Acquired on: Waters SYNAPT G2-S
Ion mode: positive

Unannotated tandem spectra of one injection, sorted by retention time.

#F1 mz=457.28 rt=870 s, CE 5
m/z (Th),abundance %
105.85,100
401.74,64
426.34,62
432.42,60
106.14,55
194.72,54
147.47,53
351.22,52
363.65,52
102.12,51

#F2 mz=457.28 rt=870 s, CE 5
m/z (Th),abundance %
325.22,100
286.15,79
118.30,75
276.34,73
229.12,69
66.17,63
239.61,63
84.36,58
355.14,58
156.17,56

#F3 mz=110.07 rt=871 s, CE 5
m/z (Th),abundance %
75.27,100
110.07,81
54.09,68
57.75,53
66.54,53
84.62,49
105.25,49
52.65,47
100.11,47
84.54,44

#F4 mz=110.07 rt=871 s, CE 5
m/z (Th),abundance %
110.07,100
52.05,42
70.75,17
61.02,15
95.85,11
55.52,11

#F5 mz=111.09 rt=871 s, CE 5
m/z (Th),abundance %
111.09,100
92.61,64
111.08,62
111.07,38
96.06,26

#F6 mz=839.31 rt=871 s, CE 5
m/z (Th),abundance %
839.31,100
81.47,34
750.19,34
57.74,28
787.53,28
794.90,28
252.10,27
589.13,24
609.44,22
771.27,22

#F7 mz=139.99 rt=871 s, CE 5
m/z (Th),abundance %
65.75,100
119.39,94
127.30,72
102.17,70
119.92,45
84.45,43
56.79,42
95.02,38
139.99,38
140.09,36

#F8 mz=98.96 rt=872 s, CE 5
m/z (Th),abundance %
98.07,100

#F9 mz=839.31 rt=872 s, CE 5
m/z (Th),abundance %
839.30,100
839.32,48
711.59,39
683.08,25
89.76,19
360.39,17
647.52,16
471.12,15
445.09,15
710.32,14

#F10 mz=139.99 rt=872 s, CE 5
m/z (Th),abundance %
98.96,100
140.12,84
56.09,81
65.32,62

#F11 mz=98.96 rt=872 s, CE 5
m/z (Th),abundance %
82.11,100

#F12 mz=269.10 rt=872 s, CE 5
m/z (Th),abundance %
269.10,100
241.07,29
230.53,28
144.35,27
131.13,22
188.96,22
152.70,21
157.14,17
201.69,16
229.15,16

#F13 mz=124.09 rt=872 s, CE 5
m/z (Th),abundance %
124.09,100
89.42,61
98.96,40
68.39,33
117.76,29
52.97,27
102.89,27
56.02,23

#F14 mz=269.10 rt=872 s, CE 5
m/z (Th),abundance %
241.07,100
269.11,77
90.94,35
269.10,33
109.63,31
243.48,25
91.90,24
242.08,19
51.43,18
107.91,17

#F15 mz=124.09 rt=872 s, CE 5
m/z (Th),abundance %
89.46,100
51.79,92

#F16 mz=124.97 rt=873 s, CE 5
m/z (Th),abundance %
97.18,100
125.08,57
91.42,47
52.75,46
118.87,45
51.36,44
63.89,37
70.59,37
115.16,37
117.82,34

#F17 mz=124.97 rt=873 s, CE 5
m/z (Th),abundance %
101.85,100
98.96,91
65.37,70
67.50,67
79.51,61
54.17,55
125.11,51

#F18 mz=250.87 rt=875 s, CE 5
m/z (Th),abundance %
127.09,100
83.06,98
182.93,89
227.78,83
90.68,77
171.82,63
166.01,58
51.22,57
71.31,54
56.73,52

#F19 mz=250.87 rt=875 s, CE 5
m/z (Th),abundance %
122.20,100
70.93,91
179.97,89
141.27,80
131.91,59
111.19,54
251.04,43
163.14,41
233.17,41
251.20,39

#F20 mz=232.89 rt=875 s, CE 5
m/z (Th),abundance %
58.90,100
193.79,95
201.57,92
207.71,90
93.62,84
145.87,84
233.23,74
137.61,71
161.46,58
191.17,56

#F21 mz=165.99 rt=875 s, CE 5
m/z (Th),abundance %
100.96,100
97.96,90
84.96,81
125.10,71
51.15,56
101.17,52
166.10,52
84.95,48
103.90,48
98.96,46

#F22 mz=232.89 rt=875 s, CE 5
m/z (Th),abundance %
158.89,100
233.08,75
189.41,71
123.01,69
152.92,61
201.08,56
214.06,56
187.13,54
82.07,44
179.11,44

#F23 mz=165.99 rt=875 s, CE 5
m/z (Th),abundance %
84.96,100
134.07,51
124.96,42
126.96,35
117.96,30
100.96,29
115.96,29
149.07,23
110.06,20
166.12,17

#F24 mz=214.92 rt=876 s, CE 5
m/z (Th),abundance %
214.92,100
103.44,80
140.92,75
146.52,53
214.73,49
177.94,48
180.46,46
142.91,41
94.83,38
156.08,38

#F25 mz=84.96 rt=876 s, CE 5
m/z (Th),abundance %
81.87,100

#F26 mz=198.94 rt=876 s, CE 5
m/z (Th),abundance %
199.17,100
199.13,71
117.07,63
142.95,49
85.04,46
115.98,43
127.05,43
157.99,43
158.93,43
199.14,43

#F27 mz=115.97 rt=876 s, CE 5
m/z (Th),abundance %
53.58,100
59.22,63
79.37,56
84.55,56

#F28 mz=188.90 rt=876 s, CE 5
m/z (Th),abundance %
110.31,100
150.09,92
127.71,62
73.70,62
108.96,59
95.97,54
82.16,43
149.00,38

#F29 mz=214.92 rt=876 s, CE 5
m/z (Th),abundance %
214.92,100
140.92,62
170.93,42
96.93,37
141.92,28
155.11,20
174.08,18
143.89,17
158.08,16
136.09,14

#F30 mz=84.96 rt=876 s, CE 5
m/z (Th),abundance %
83.36,100

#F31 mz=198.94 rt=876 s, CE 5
m/z (Th),abundance %
76.50,100
140.92,55
56.96,52
115.98,48
53.46,42
159.90,40
119.59,40
86.22,37
80.95,35
156.89,35

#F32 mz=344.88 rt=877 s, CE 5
m/z (Th),abundance %
214.92,100
61.55,70
104.22,65
75.70,53
58.08,48
214.93,48
263.90,46
252.28,42
101.41,42
64.66,38

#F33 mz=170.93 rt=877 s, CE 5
m/z (Th),abundance %
143.42,100
171.03,92
51.80,86
88.95,64
50.74,61
82.01,61
89.07,58
81.08,53
146.07,44
92.95,42

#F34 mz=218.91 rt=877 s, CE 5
m/z (Th),abundance %
159.03,100
184.98,88
178.96,61
181.39,51
85.11,49
181.11,49
159.42,41
174.93,41
219.18,41
188.23,39

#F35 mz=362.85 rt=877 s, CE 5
m/z (Th),abundance %
214.92,100
261.91,69
320.94,56
331.34,56
322.15,41
314.97,39
159.90,37
230.89,37
281.21,37
208.12,33

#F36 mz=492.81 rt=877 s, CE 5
m/z (Th),abundance %
280.22,100
344.87,93
397.82,85
344.88,83
369.32,74
422.63,68
145.53,65
268.34,60
411.28,54
488.90,52

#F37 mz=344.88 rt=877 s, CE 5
m/z (Th),abundance %
214.92,100
310.50,31
305.53,30
175.35,23
337.11,20
155.09,18
234.80,13
231.10,12
288.88,12
244.82,11

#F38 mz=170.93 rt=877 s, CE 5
m/z (Th),abundance %
89.94,100
129.98,77
138.78,77
120.71,71
90.90,48
143.01,48
157.11,48
132.93,45
156.89,45

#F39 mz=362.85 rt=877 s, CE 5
m/z (Th),abundance %
323.23,100
214.92,74
317.05,70
343.25,62
234.20,58
224.00,57
60.26,56
237.02,55
285.84,55
363.23,51

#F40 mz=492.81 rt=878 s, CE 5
m/z (Th),abundance %
214.92,100
492.81,36
389.28,35
242.93,34
265.16,30
455.18,30
134.54,28
186.92,27
434.79,27
451.81,27

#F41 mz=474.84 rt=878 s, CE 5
m/z (Th),abundance %
455.41,100
344.88,49
255.85,44
348.82,44
474.84,42
456.54,34
205.89,33
105.43,31
198.45,31
214.92,31

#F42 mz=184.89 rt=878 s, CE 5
m/z (Th),abundance %
98.74,100
84.96,92
95.19,81
97.99,70
109.81,45
160.74,45
139.99,44
103.71,26
99.97,25
144.00,25

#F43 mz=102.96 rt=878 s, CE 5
m/z (Th),abundance %
80.90,100
61.63,25

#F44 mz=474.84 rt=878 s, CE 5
m/z (Th),abundance %
227.82,100
343.16,95
186.92,75
54.25,57
214.92,54
180.30,52
474.85,52
214.84,49
292.41,46
392.12,46

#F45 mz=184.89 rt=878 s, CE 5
m/z (Th),abundance %
146.00,100
141.23,95
156.89,89
99.01,83
111.57,78
98.96,73
98.99,65
98.96,57
185.04,56
144.00,51

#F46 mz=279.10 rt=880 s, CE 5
m/z (Th),abundance %
279.10,100
201.05,23
241.89,7
232.46,7
279.48,7
188.26,6
180.02,4
165.09,4
208.58,4
198.94,4

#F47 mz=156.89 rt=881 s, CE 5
m/z (Th),abundance %
74.94,100
113.07,80
117.96,62
154.71,50
157.10,49
138.07,41
72.99,39
74.25,37
116.97,35

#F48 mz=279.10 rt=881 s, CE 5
m/z (Th),abundance %
279.10,100
201.05,68
202.05,11
202.06,7
197.98,7
173.05,5
241.89,5
189.85,5
171.04,4
194.90,4

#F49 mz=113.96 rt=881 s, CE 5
m/z (Th),abundance %
108.42,100
76.52,48
85.80,36
51.72,34
72.94,31
85.92,28
114.10,25
59.22,22

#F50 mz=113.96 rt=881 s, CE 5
m/z (Th),abundance %
113.76,100
72.94,70

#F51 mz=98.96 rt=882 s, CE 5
m/z (Th),abundance %
67.97,100
67.99,67
72.94,56
69.44,52
70.63,38

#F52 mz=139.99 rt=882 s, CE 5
m/z (Th),abundance %
98.00,100
98.96,70
100.96,53
61.93,42
98.96,40
82.03,30
66.66,21
71.31,17
67.75,16
108.20,16

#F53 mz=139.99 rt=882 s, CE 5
m/z (Th),abundance %
98.96,100
100.96,64
96.08,24
97.97,23
140.08,21
134.70,17
101.19,15
81.01,13
100.13,11
104.28,11

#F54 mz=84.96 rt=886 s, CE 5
m/z (Th),abundance %
62.00,100
59.19,59
62.43,32
57.97,28
56.83,27
65.96,27

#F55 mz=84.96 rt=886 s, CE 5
m/z (Th),abundance %
84.96,100

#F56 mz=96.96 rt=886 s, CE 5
m/z (Th),abundance %
89.33,100
95.10,55
57.21,34
77.28,26
80.61,22
75.30,21
62.57,20
59.35,19
82.03,19
69.87,17

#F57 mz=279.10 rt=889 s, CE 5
m/z (Th),abundance %
279.10,100
201.05,56
51.88,20
87.97,13
202.05,10
95.75,9
271.57,9
249.47,7
140.01,7
151.50,7

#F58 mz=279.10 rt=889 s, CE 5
m/z (Th),abundance %
279.10,100
201.05,21
66.53,11
202.05,6
201.04,6
105.95,5
248.86,3
154.86,3
239.89,3
279.21,3

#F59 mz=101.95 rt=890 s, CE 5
m/z (Th),abundance %
72.66,100
53.04,97
85.59,79
65.04,58
66.10,53
97.84,52
52.96,45
93.58,38
69.47,30
54.89,26

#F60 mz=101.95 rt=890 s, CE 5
m/z (Th),abundance %
69.68,100
55.89,64
58.20,38

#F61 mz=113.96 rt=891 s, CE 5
m/z (Th),abundance %
88.56,100
76.45,41
113.97,37
52.69,35
92.67,31
70.96,20
94.38,14
108.32,14
92.08,13
84.10,12

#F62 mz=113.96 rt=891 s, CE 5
m/z (Th),abundance %
114.09,100
55.11,62
95.44,60
98.05,60
54.63,53
113.97,48
55.95,40

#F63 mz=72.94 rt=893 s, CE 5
m/z (Th),abundance %
63.92,100
56.90,52

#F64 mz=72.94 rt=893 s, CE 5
m/z (Th),abundance %
72.77,100
57.20,46

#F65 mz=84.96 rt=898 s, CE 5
m/z (Th),abundance %
62.67,100

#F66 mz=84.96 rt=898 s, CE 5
m/z (Th),abundance %
69.05,100

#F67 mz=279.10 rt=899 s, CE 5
m/z (Th),abundance %
279.10,100
201.05,42
97.53,20
52.47,20
53.58,16
269.58,11
234.97,11
117.91,8
128.06,8
89.02,7

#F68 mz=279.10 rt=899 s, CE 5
m/z (Th),abundance %
279.10,100
171.04,9
202.05,7
223.09,5
123.25,5
212.14,5
201.05,4
279.24,4
260.38,4
71.81,3
